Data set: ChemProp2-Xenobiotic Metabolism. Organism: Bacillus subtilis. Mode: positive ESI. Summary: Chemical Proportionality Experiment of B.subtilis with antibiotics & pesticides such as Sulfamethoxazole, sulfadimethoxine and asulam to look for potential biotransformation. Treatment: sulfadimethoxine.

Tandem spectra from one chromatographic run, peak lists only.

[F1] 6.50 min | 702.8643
    362.9247: 4
    344.1764: 3
    226.9517: 100
    220.1992: 12
    158.9645: 60
    129.9878: 6
    90.9772: 68
    89.0602: 5
    74.0970: 4

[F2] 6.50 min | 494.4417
    303.3209: 6
    164.0743: 5
    157.0834: 4
    125.0429: 4
    74.0971: 100
    57.0706: 11
    54.0337: 4

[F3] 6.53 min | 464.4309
    303.3253: 17
    286.8485: 6
    249.0931: 5
    240.1027: 6
    235.8893: 5
    147.0890: 5
    89.8763: 5
    74.0970: 100
    57.0705: 10

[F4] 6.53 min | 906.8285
    564.0022: 7
    430.9141: 12
    362.9280: 17
    352.9925: 6
    303.3394: 18
    294.9385: 7
    226.9517: 100
    158.9641: 47
    138.0961: 7
    129.9883: 9
    90.9772: 42
    74.0971: 7

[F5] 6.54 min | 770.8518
    660.8323: 3
    362.9256: 10
    349.2827: 3
    303.3438: 6
    303.3123: 3
    265.9620: 4
    226.9517: 100
    226.9272: 5
    158.9643: 55
    144.1565: 3
    129.9877: 7
    90.9772: 59

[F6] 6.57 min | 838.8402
    823.5245: 5
    751.4095: 4
    430.9109: 5
    362.9252: 13
    315.3697: 4
    309.1669: 4
    226.9518: 100
    226.9269: 6
    224.1304: 8
    158.9642: 60
    143.1031: 5
    129.9878: 7
    90.9773: 51
    74.0971: 5
    59.0497: 4

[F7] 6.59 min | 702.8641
    362.9259: 4
    226.9514: 100
    221.0379: 8
    158.9641: 74
    129.9872: 10
    109.0041: 3
    90.9771: 87
    89.0601: 4
    80.9484: 4

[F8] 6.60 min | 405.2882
    133.1523: 5
    132.9890: 5
    116.9363: 5
    82.9452: 11
    80.9485: 6
    74.0971: 100

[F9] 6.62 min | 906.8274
    454.7300: 6
    362.9250: 19
    303.3304: 11
    226.9511: 100
    218.1396: 7
    218.1124: 23
    158.9639: 51
    90.9771: 44

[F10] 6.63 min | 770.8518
    362.9252: 7
    304.9718: 4
    303.3215: 9
    265.9619: 4
    234.7364: 3
    226.9516: 100
    158.9642: 60
    129.9873: 8
    90.9771: 61

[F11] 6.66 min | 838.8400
    430.9143: 4
    362.9275: 18
    303.3457: 7
    303.3090: 7
    294.9383: 6
    285.8260: 4
    265.9618: 5
    226.9517: 100
    209.8055: 4
    158.9642: 51
    129.9878: 7
    90.9772: 46
    87.9017: 3
    66.0015: 4

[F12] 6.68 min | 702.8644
    362.9253: 6
    226.9516: 100
    218.0740: 12
    158.9642: 61
    129.9877: 5
    90.9772: 75
    89.0602: 4

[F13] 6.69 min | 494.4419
    445.2331: 5
    300.3418: 6
    299.3137: 5
    74.0971: 100
    57.0705: 14

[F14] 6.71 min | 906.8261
    430.9166: 7
    362.9251: 21
    303.3409: 8
    294.9354: 8
    226.9516: 100
    218.1152: 29
    158.9641: 64
    120.8344: 5
    101.9357: 5
    97.8710: 4
    90.9772: 48

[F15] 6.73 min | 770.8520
    362.9273: 12
    303.3276: 3
    294.9389: 3
    226.9516: 100
    218.1709: 6
    218.1449: 9
    158.9641: 57
    129.9875: 5
    90.9771: 61

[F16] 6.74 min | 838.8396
    649.5371: 3
    430.9117: 5
    362.9261: 17
    294.9381: 4
    226.9515: 100
    223.9762: 6
    158.9642: 59
    129.9877: 8
    90.9772: 55
    74.0967: 4

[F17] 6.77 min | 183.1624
    131.9740: 6
    113.9641: 12
    74.0971: 100
    72.9375: 4
    57.0705: 9

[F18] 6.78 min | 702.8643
    362.9250: 5
    226.9516: 100
    158.9642: 54
    129.9876: 4
    90.9772: 70

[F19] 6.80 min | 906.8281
    430.9130: 7
    362.9278: 19
    303.3212: 4
    226.9766: 5
    226.9513: 100
    226.9268: 7
    214.8036: 3
    158.9642: 51
    129.9877: 6
    90.9773: 48

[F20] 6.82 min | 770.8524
    362.9277: 11
    303.3302: 11
    294.9369: 4
    226.9516: 100
    158.9642: 57
    129.9884: 4
    90.9772: 58

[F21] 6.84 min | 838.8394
    430.9134: 5
    362.9262: 19
    226.9515: 100
    223.9668: 4
    158.9642: 43
    129.9877: 4
    90.9772: 37

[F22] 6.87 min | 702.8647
    362.9248: 5
    226.9517: 100
    158.9642: 58
    129.9868: 3
    90.9772: 72

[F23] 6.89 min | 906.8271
    430.9130: 6
    362.9276: 18
    354.8732: 3
    294.9408: 4
    265.9638: 5
    229.9406: 4
    226.9516: 100
    158.9644: 50
    90.9772: 42

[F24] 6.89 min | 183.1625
    159.9691: 5
    131.9744: 8
    113.9640: 12
    74.0971: 100
    72.9377: 7
    57.0706: 8

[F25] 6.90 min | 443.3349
    443.3354: 100
    303.3300: 5
    218.1343: 14
    218.1070: 10
    154.9981: 3
    130.1178: 4
    111.9524: 3
    61.0142: 3

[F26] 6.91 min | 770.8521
    362.9265: 10
    303.3292: 9
    294.9382: 3
    226.9517: 100
    158.9644: 56
    129.9878: 5
    90.9772: 55

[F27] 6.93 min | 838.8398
    430.9133: 4
    362.9283: 19
    294.9384: 7
    226.9516: 100
    223.9730: 5
    158.9643: 50
    129.9877: 5
    90.9772: 52

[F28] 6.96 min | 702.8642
    362.9261: 5
    226.9515: 100
    158.9641: 65
    129.9880: 3
    90.9771: 72

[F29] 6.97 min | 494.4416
    303.3191: 7
    283.9691: 4
    246.0684: 5
    74.0971: 100
    57.0705: 11
    56.9470: 4

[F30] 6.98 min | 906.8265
    430.9156: 9
    362.9256: 19
    303.3391: 7
    294.9391: 7
    226.9515: 100
    158.9641: 52
    129.9879: 4
    90.9771: 48
    80.8976: 3

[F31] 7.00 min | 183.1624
    159.9693: 4
    131.9739: 9
    113.9637: 13
    90.9484: 3
    74.0971: 100
    72.9376: 5
    57.0704: 7

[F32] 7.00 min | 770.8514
    362.9268: 8
    303.3289: 8
    294.9377: 3
    226.9516: 100
    158.9642: 58
    129.9874: 4
    90.9772: 59

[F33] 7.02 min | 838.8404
    430.9146: 5
    362.9266: 16
    294.9379: 5
    226.9516: 100
    158.9642: 50
    90.9772: 51

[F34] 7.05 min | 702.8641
    362.9232: 6
    303.3293: 4
    226.9514: 100
    158.9641: 64
    129.9875: 3
    90.9771: 63

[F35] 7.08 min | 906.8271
    430.9138: 7
    362.9264: 23
    303.3148: 6
    294.9395: 6
    226.9770: 5
    226.9516: 100
    158.9643: 53
    129.9877: 4
    90.9772: 50

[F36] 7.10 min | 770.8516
    362.9274: 10
    303.3208: 8
    294.9388: 4
    226.9515: 100
    158.9641: 57
    129.9874: 4
    90.9772: 64

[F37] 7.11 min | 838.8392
    430.9122: 6
    362.9255: 15
    303.3461: 3
    294.9398: 5
    226.9516: 100
    158.9642: 56
    129.9878: 4
    90.9772: 50

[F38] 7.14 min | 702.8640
    362.9252: 4
    226.9516: 100
    158.9642: 65
    90.9772: 69

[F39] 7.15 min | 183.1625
    159.9695: 5
    131.9745: 8
    113.9643: 16
    74.0971: 100
    72.9375: 8
    57.0705: 8

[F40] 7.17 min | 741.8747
    303.3365: 18
    265.9630: 91
    226.9516: 68
    198.9581: 6
    197.9744: 30
    158.9645: 44
    129.9878: 100
    128.8915: 5
    99.0142: 5
    90.9772: 69
    62.9823: 13

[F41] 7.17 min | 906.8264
    430.9120: 7
    362.9265: 21
    303.3536: 4
    303.3172: 5
    294.9363: 5
    226.9515: 100
    158.9642: 46
    90.9772: 42

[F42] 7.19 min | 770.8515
    362.9268: 11
    303.3130: 4
    294.9402: 5
    226.9516: 100
    158.9641: 51
    90.9772: 57

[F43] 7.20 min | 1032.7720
    886.9556: 6
    430.9127: 10
    420.8834: 22
    420.1921: 5
    407.7497: 5
    362.9263: 14
    352.8965: 28
    303.3482: 8
    303.3085: 10
    294.9385: 6
    226.9513: 100
    216.9226: 49
    185.9837: 5
    158.9638: 44
    104.0250: 5
    90.9773: 37
    80.9484: 19

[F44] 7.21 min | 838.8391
    430.9150: 7
    362.9266: 21
    303.3369: 4
    294.9382: 8
    226.9515: 100
    158.9642: 51
    90.9772: 44

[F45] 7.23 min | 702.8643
    362.9272: 6
    226.9516: 100
    158.9642: 61
    90.9772: 63

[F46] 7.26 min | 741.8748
    303.3297: 26
    265.9622: 96
    226.9512: 75
    198.9555: 7
    197.9749: 21
    158.9641: 49
    129.9877: 100
    127.1449: 5
    90.9772: 71
    84.1188: 5
    62.9824: 14

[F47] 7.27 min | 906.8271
    430.9133: 8
    362.9268: 17
    303.3117: 3
    294.9395: 4
    226.9516: 100
    158.9641: 45
    90.9771: 40

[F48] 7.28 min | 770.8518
    362.9250: 9
    303.3290: 6
    294.9394: 5
    226.9517: 100
    158.9642: 56
    90.9772: 56

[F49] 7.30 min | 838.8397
    430.9124: 5
    362.9258: 21
    294.9391: 5
    226.9517: 100
    158.9642: 49
    90.9772: 48

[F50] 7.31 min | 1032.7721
    929.0576: 6
    802.0406: 5
    581.6465: 5
    570.5723: 5
    430.9128: 8
    420.8838: 22
    362.9265: 9
    352.8959: 32
    294.9388: 6
    226.9516: 100
    216.9227: 64
    210.9262: 6
    178.8267: 6
    158.9643: 43
    129.9880: 5
    108.8913: 5
    90.9772: 46
    80.9484: 17

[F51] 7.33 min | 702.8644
    362.9260: 6
    226.9516: 100
    158.9643: 61
    90.9772: 67

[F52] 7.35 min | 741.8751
    518.2076: 6
    303.3305: 26
    265.9626: 100
    226.9514: 72
    197.9753: 28
    158.9640: 48
    129.9879: 94
    90.9772: 59
    75.0350: 5
    63.0597: 5
    62.9825: 11
    59.0420: 6

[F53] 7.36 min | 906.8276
    430.9169: 8
    362.9271: 22
    294.9393: 5
    226.9516: 100
    158.9642: 46
    90.9772: 41

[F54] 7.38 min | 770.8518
    362.9264: 11
    303.3219: 5
    294.9392: 5
    226.9517: 100
    158.9642: 58
    90.9772: 60

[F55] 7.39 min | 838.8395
    430.9127: 6
    362.9267: 18
    303.3187: 3
    294.9383: 6
    226.9516: 100
    158.9642: 51
    90.9772: 46

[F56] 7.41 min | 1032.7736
    720.2623: 7
    548.0992: 6
    430.9164: 7
    420.8862: 33
    362.9247: 18
    352.8970: 33
    303.3225: 13
    226.9517: 100
    216.9229: 72
    158.9643: 46
    125.1268: 6
    90.9772: 40
    80.9486: 20

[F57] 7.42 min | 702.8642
    362.9268: 5
    226.9516: 100
    158.9642: 65
    90.9772: 73

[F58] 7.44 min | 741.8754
    614.8040: 5
    333.9444: 5
    303.3362: 9
    265.9620: 88
    226.9516: 65
    217.2716: 7
    217.2461: 36
    197.9749: 22
    158.9644: 54
    129.9878: 100
    90.9772: 61
    62.9825: 8

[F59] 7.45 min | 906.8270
    430.9122: 8
    362.9262: 22
    303.3229: 4
    294.9386: 5
    226.9516: 100
    158.9643: 47
    90.9772: 41

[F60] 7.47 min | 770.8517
    362.9260: 11
    303.3297: 5
    294.9386: 3
    226.9516: 100
    158.9642: 59
    90.9772: 64

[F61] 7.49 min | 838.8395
    430.9157: 6
    362.9263: 18
    294.9391: 6
    226.9517: 100
    158.9643: 51
    90.9772: 41

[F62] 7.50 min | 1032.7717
    638.4955: 6
    488.8664: 7
    420.8863: 26
    362.9262: 19
    352.8973: 42
    303.3337: 12
    226.9517: 100
    217.8875: 36
    216.9229: 67
    158.9642: 49
    132.0184: 5
    113.8420: 5
    90.9773: 45
    80.9484: 19

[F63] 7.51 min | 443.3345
    443.3356: 100
    303.3236: 7
    152.8347: 3
    139.9342: 3
    139.0159: 3
    78.0597: 3

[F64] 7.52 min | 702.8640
    362.9261: 6
    226.9516: 100
    158.9643: 67
    90.9772: 76

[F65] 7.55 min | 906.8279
    430.9145: 8
    362.9262: 20
    294.9390: 6
    226.9516: 100
    158.9643: 51
    90.9772: 47

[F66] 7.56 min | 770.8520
    362.9263: 11
    294.9391: 4
    226.9514: 100
    158.9641: 57
    90.9771: 62

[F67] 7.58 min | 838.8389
    430.9139: 6
    362.9264: 19
    294.9388: 5
    226.9515: 100
    158.9642: 47
    90.9772: 44

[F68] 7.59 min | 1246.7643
    566.8882: 4
    498.9022: 10
    430.9138: 36
    420.8851: 4
    362.9273: 33
    352.8965: 6
    294.9400: 6
    226.9516: 100
    216.9228: 11
    158.9640: 37
    90.9772: 26

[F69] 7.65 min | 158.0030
    148.0188: 7
    125.0028: 100
    106.9924: 25
    97.0081: 32
    78.9977: 11

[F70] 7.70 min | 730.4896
    303.3364: 6
    292.2279: 7
    270.0125: 5
    223.1438: 7
    223.1229: 8
    185.1598: 21
    183.1624: 100
    147.1858: 15
    135.1224: 6
    74.0971: 97

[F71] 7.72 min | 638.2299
    413.7376: 3
    311.0303: 5
    183.1623: 10
    74.0971: 100
    57.0706: 3

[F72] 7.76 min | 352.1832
    311.0688: 8
    303.3314: 11
    285.0898: 16
    272.2380: 6
    178.1304: 6
    168.9545: 6
    134.0520: 17
    132.0554: 43
    106.0469: 6
    96.0792: 14
    86.0833: 7
    80.9481: 10
    74.0971: 100

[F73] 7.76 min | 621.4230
    185.1592: 13
    183.1624: 49
    147.1857: 10
    74.0971: 100

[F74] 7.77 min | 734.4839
    303.3178: 5
    185.1594: 45
    183.1625: 47
    147.1858: 15
    74.0971: 100
